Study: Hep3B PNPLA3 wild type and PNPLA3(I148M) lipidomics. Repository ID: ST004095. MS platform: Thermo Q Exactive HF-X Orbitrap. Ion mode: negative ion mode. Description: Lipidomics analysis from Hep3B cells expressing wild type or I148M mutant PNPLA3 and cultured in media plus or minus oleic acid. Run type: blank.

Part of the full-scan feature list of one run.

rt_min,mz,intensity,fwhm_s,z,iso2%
1.00,305.082,4.4e4,4,-,-
1.09,242.943,2.5e5,4,-,-
1.09,285.909,1.7e5,5,-,-
1.09,304.914,1.7e5,4,-,-
1.09,310.931,1.5e5,4,-,-
1.09,378.918,1.2e5,4,-,-
1.09,372.902,9.6e4,4,-,-
1.09,316.948,8.8e4,4,-,-
1.09,288.936,8.6e4,4,-,-
1.09,226.965,8.5e4,4,-,-
1.09,239.903,8.2e4,3,-,-
1.09,335.891,8.0e4,3,-,-
1.09,440.889,7.6e4,4,-,-
1.09,446.905,7.6e4,4,-,-
1.09,322.887,7.0e4,4,-,-
1.09,260.916,6.8e4,4,-,-
1.09,514.893,6.3e4,5,-,-
1.09,256.955,4.9e4,4,-,-
1.09,394.891,4.9e4,3,-,-
1.09,458.862,4.7e4,3,-,-
1.09,362.943,4.6e4,5,-,-
1.09,508.876,4.4e4,4,-,-
1.09,229.109,4.3e4,4,-,-
1.09,524.849,4.3e4,3,-,-
1.09,326.903,4.2e4,3,-,-
1.11,235.926,3.2e6,3,1,2
1.11,231.931,2.4e6,3,-,-
1.11,249.978,6.9e5,3,-,-
1.11,207.931,2.8e5,3,-,-
1.11,390.871,2.7e5,4,-,-
1.11,233.930,2.5e5,4,-,-
1.11,299.919,2.4e5,3,-,-
1.11,232.931,2.2e5,4,-,-
1.11,229.937,1.3e5,5,-,-
1.11,210.884,1.0e5,5,-,-
1.11,258.916,8.2e4,4,-,-
1.11,303.913,7.9e4,5,-,-
1.11,212.881,5.7e4,7,-,-
1.11,362.875,5.1e4,4,-,-
1.11,365.884,4.6e4,4,-,-
2.80,231.932,1.2e6,4,-,-
2.80,249.978,2.1e5,4,-,-
2.80,232.931,1.2e5,4,-,-
2.80,299.919,1.1e5,4,-,-
2.80,233.930,9.1e4,4,-,-
2.80,214.246,8.9e4,4,-,-
2.80,210.884,7.9e4,4,-,-
2.80,207.931,7.4e4,4,-,-
2.80,212.882,5.7e4,4,-,-
2.80,362.876,4.6e4,4,1,-
2.80,229.937,4.1e4,4,-,-
6.33,348.954,6.4e4,50,-,-
6.40,839.619,8.6e4,86,-,-
6.41,738.583,4.8e4,58,-,-
6.44,742.632,1.2e5,63,1,-
6.46,744.599,4.3e4,46,-,-
6.49,794.633,1.4e5,57,-,-
6.50,813.598,1.1e6,76,1,16
6.50,762.601,4.8e5,83,1,17
6.50,859.588,4.3e5,95,1,22
6.50,715.613,8.1e4,61,-,-
6.52,735.582,2.7e5,78,1,37
6.52,811.583,9.3e4,53,1,-
6.54,793.629,2.5e5,72,-,-
6.54,840.622,5.7e4,57,-,-
6.54,760.586,4.9e4,53,-,-
6.54,795.636,4.4e4,29,-,-
6.55,231.931,4.4e6,4,-,-
6.55,235.926,3.6e6,4,1,-
6.55,745.611,1.2e6,83,1,14
6.55,249.978,1.1e6,4,-,-
6.55,222.878,4.2e5,4,-,-
6.55,299.919,4.1e5,4,-,-
6.55,232.931,4.1e5,5,-,-
6.55,233.930,3.6e5,4,-,-
6.55,725.642,3.2e5,71,1,21
6.55,311.169,3.1e5,8,1,-
6.55,325.184,2.5e5,36,1,-
6.55,216.879,2.4e5,4,-,-
6.55,229.937,2.3e5,8,-,-
6.55,241.996,2.2e5,5,-,-
6.55,248.972,2.0e5,4,-,-
6.55,207.931,2.0e5,5,-,-
6.55,224.880,1.6e5,4,-,-
6.55,221.879,1.4e5,4,-,-
6.55,339.200,1.3e5,36,-,-
6.55,218.878,1.3e5,4,-,-
6.55,297.153,1.1e5,7,-,-
6.55,214.268,1.0e5,6,-,-
6.55,204.940,8.4e4,4,-,-
6.55,242.994,7.4e4,5,-,-
6.55,245.983,7.2e4,7,-,-
6.55,367.907,7.1e4,7,-,-
6.55,202.928,6.1e4,4,-,-
6.55,265.148,5.6e4,4,-,-
6.55,473.283,4.3e4,7,-,-
6.55,302.831,4.2e4,7,-,-
6.55,311.223,4.1e4,5,-,-
6.55,206.942,3.9e4,5,-,-
6.57,743.595,6.9e4,71,-,-
6.57,210.969,5.0e4,438,-,-
6.71,214.270,4.3e4,15,-,-
7.04,409.311,5.2e4,101,-,-
7.16,841.628,4.9e4,62,-,-
7.35,1043.052,4.7e4,54,1,-
7.36,1111.038,4.3e4,34,-,-
7.65,1045.066,4.7e4,51,-,-
7.86,214.284,5.3e4,13,-,-
7.91,1211.032,5.2e4,60,-,-
8.75,719.578,4.6e4,51,-,-
8.84,816.565,8.3e4,50,-,-
8.86,701.584,1.8e5,51,-,-
8.86,691.556,4.5e4,38,-,-
8.86,229.937,4.3e4,4,-,-
9.00,770.575,1.2e5,50,-,-
9.04,815.562,1.3e5,54,-,-
9.07,249.978,2.9e5,4,-,-
9.07,769.572,2.4e5,51,-,-
9.07,718.575,1.1e5,49,-,-
9.07,702.588,9.3e4,45,1,-
9.07,299.919,8.1e4,11,-,-
9.07,214.297,6.1e4,21,-,-
9.07,207.931,5.6e4,4,-,-
9.35,795.589,7.3e4,40,1,-
9.40,727.600,5.2e4,36,-,-
9.41,841.578,3.9e4,44,1,-
10.46,275.076,4.8e4,99,-,-
10.48,397.369,6.4e4,54,-,-
10.48,845.537,3.8e4,22,-,-
10.52,729.616,2.3e6,27,-,-
10.52,722.588,8.6e4,29,-,-
10.52,841.599,8.0e4,19,-,-
10.52,700.621,5.4e4,23,-,-
10.52,231.985,4.6e4,23,-,-
10.52,727.601,4.5e4,31,-,-
10.52,749.614,4.4e4,26,-,-
10.52,352.988,4.2e4,40,-,-
10.52,829.541,4.1e4,32,1,-
10.54,843.593,1.3e6,30,1,-
10.54,846.600,9.1e4,26,1,-
10.54,214.314,7.7e4,20,-,-
10.54,763.537,4.3e4,23,-,-
10.56,798.607,1.5e6,28,1,5
10.56,731.622,3.3e5,26,1,-
10.57,746.607,1.1e6,31,-,-
10.57,742.593,8.3e4,27,-,-
10.57,743.597,7.2e4,33,1,-
10.60,823.624,1.6e5,28,-,-
10.60,779.641,5.1e4,20,-,-
10.60,765.535,5.0e4,25,1,-
10.60,701.617,4.6e4,17,-,-
10.62,797.603,2.9e6,29,-,-
10.62,747.610,5.5e5,29,-,-
10.62,719.587,5.2e5,27,1,35
10.62,795.588,7.8e4,28,1,-
10.63,730.619,1.1e6,27,-,-
10.63,845.598,3.2e5,30,-,-
10.63,726.639,1.6e5,31,1,-
10.65,777.635,3.8e5,26,-,-
10.65,212.965,5.3e4,38,-,-
10.66,709.647,3.5e5,21,1,15
10.68,748.613,1.5e5,30,-,-
10.68,699.618,1.0e5,22,-,-
10.68,214.318,7.0e4,12,-,-
10.71,824.627,9.3e4,25,1,-
10.73,778.638,2.1e5,21,-,-
10.80,214.315,4.3e4,5,-,-
11.01,242.994,5.1e4,42,-,-
11.75,300.097,2.0e5,1024,-,-
12.22,214.336,4.0e4,24,-,-
12.24,825.635,2.2e5,15,1,19
12.24,757.647,1.4e5,15,1,15
12.24,871.625,1.2e5,15,1,29
12.24,774.638,7.8e4,19,1,-
12.25,411.385,4.8e4,152,-,-
12.37,214.338,4.1e4,25,-,-
12.78,214.343,4.4e4,13,-,-
12.84,598.517,1.0e5,27,1,-
12.86,695.504,1.7e5,15,1,-
12.90,301.100,4.4e4,6,-,-
12.90,566.906,3.9e4,11,-,-
12.92,649.514,7.0e5,26,1,10
12.92,582.530,1.4e5,27,1,-
12.93,571.498,7.7e4,27,-,-
12.94,214.344,9.3e4,11,-,-
12.94,288.937,6.9e4,9,-,-
12.96,1027.867,3.4e6,8,1,25
12.96,1095.854,2.7e6,8,1,30
12.96,1141.844,1.0e6,9,1,40
12.96,1044.857,9.4e5,9,1,24
12.96,1017.838,7.4e5,9,1,44
12.96,581.527,3.9e5,27,-,-
12.96,1139.844,6.5e4,10,-,-
12.96,1041.847,6.4e4,5,1,-
12.96,231.985,4.7e4,27,-,-
12.97,352.988,5.2e4,8,-,-
12.97,454.435,4.8e4,12,-,-
12.99,232.986,5.2e5,26,1,-
12.99,314.112,8.0e4,288,-,-
12.99,1040.844,5.5e4,10,-,-
